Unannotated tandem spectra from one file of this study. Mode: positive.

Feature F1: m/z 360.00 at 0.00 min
213.034 2
217.048 10
229.064 18
245.182 100
263.073 4

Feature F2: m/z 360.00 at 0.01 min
213.038 2
217.047 10
229.063 19
245.177 100
263.077 4

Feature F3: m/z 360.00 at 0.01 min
213.055 2
217.052 9
229.063 16
245.210 100
263.084 4

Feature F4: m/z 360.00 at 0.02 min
200.980 3
213.017 3
217.020 13
229.041 23
245.039 100
263.056 6
342.107 2

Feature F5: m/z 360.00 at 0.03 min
213.046 2
217.039 10
229.056 18
245.172 100
263.057 4

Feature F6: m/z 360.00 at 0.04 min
213.027 2
217.053 9
229.064 15
245.142 100
263.076 4

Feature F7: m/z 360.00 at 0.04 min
213.026 2
217.048 10
229.040 17
245.169 100
263.054 4

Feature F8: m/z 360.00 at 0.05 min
200.999 2
213.033 2
217.038 10
229.050 18
245.167 100
263.059 4

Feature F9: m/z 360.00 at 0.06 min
213.032 3
217.032 11
229.053 19
245.153 100
263.075 4

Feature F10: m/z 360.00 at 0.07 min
200.982 3
213.032 3
217.024 13
229.044 22
245.035 100
263.056 5

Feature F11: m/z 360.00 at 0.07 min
213.034 2
217.030 9
229.052 16
245.193 100
263.058 4

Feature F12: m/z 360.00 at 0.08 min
213.035 2
217.050 10
229.051 19
245.186 100
263.075 4

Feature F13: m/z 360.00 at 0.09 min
201.010 2
213.024 3
217.040 12
229.056 22
245.051 100
263.063 5

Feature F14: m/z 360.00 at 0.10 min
201.000 2
213.041 3
217.027 12
229.045 21
245.042 100
263.049 5

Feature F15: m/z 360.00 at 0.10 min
200.992 3
213.030 3
217.042 13
229.053 24
245.035 100
263.074 5
342.130 2

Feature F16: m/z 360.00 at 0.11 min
213.026 3
217.021 10
229.043 19
245.075 100
263.049 4

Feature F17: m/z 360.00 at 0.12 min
213.043 2
217.051 9
229.057 18
245.188 100
263.070 4

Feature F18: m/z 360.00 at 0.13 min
200.996 2
213.052 4
217.040 13
229.053 23
245.047 100
263.070 6
342.136 2

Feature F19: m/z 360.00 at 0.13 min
213.041 3
217.048 10
229.058 18
245.175 100
263.067 4

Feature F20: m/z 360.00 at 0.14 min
201.002 3
213.046 3
217.057 13
229.075 24
245.064 100
263.083 5

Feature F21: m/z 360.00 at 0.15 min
213.031 2
217.031 9
229.039 17
245.087 100
263.061 4

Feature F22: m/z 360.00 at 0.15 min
201.000 2
213.045 3
217.047 12
229.053 22
245.056 100
263.065 5

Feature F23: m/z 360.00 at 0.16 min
213.049 2
217.055 10
229.066 18
245.170 100
263.077 4

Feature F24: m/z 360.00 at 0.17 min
200.985 2
213.031 3
217.053 10
229.054 18
245.084 100
263.057 4

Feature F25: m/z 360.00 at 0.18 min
213.048 2
217.056 9
229.085 16
245.210 100
263.074 4

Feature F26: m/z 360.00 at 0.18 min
213.033 2
217.039 9
229.061 16
245.196 100
263.062 4

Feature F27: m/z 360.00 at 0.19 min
200.991 2
213.018 3
217.037 12
229.056 22
245.043 100
263.059 5

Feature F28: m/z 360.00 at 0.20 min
200.977 2
213.020 3
217.031 11
229.048 20
245.077 100
263.065 5

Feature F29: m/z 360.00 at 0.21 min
200.991 2
213.029 3
217.036 11
229.045 19
245.098 100
263.064 5

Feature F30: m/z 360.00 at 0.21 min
201.008 2
213.035 3
217.041 12
229.059 23
245.056 100
263.068 5

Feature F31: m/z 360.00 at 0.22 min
213.030 2
217.043 8
229.047 14
245.216 100
263.054 4

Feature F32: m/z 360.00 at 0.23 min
213.023 3
217.027 11
229.033 19
245.161 100
263.049 4

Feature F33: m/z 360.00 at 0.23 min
213.037 2
217.041 10
229.055 18
245.103 100
263.071 4

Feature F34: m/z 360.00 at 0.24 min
213.025 2
217.050 10
229.054 19
245.086 100
263.065 4

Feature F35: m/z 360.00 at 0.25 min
213.011 2
217.023 9
229.035 16
245.101 100
263.058 4

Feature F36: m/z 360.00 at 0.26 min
213.047 2
217.049 10
229.067 17
245.179 100
263.071 4

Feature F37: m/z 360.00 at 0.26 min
213.023 2
217.030 9
229.046 15
245.196 100
263.048 3

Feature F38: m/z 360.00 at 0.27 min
200.972 2
213.033 3
217.029 11
229.045 19
245.062 100
263.050 5

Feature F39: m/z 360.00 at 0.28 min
213.021 3
217.038 10
229.047 18
245.079 100
263.071 4

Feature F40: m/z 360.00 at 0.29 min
213.031 2
217.041 8
229.054 15
245.192 100
263.071 4

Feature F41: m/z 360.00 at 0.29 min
213.019 2
217.033 9
229.053 16
245.100 100
263.056 4

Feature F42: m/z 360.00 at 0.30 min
213.031 2
217.046 9
229.061 16
245.111 100
263.073 4

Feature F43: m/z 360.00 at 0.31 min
213.035 2
217.037 9
229.062 16
245.192 100
263.058 4

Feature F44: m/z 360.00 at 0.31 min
200.989 2
213.019 3
217.024 12
229.032 22
245.031 100
263.046 5

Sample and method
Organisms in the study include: Serratia, Stenotrophomonas, Pantoea, Xenorhabdus
Mass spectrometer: LTQ Velos
Preparation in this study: Bacterial isolates grown in culture with and without ferric iron, extracted, fractionated by HPLC, pooled peaks analysed by LC-MS/MS on LTQ Velos.
Sample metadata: material: bacterial culture extract
Dataset: Desferrioxamine from 9 bacteria in insects that feed from cycads
Accession: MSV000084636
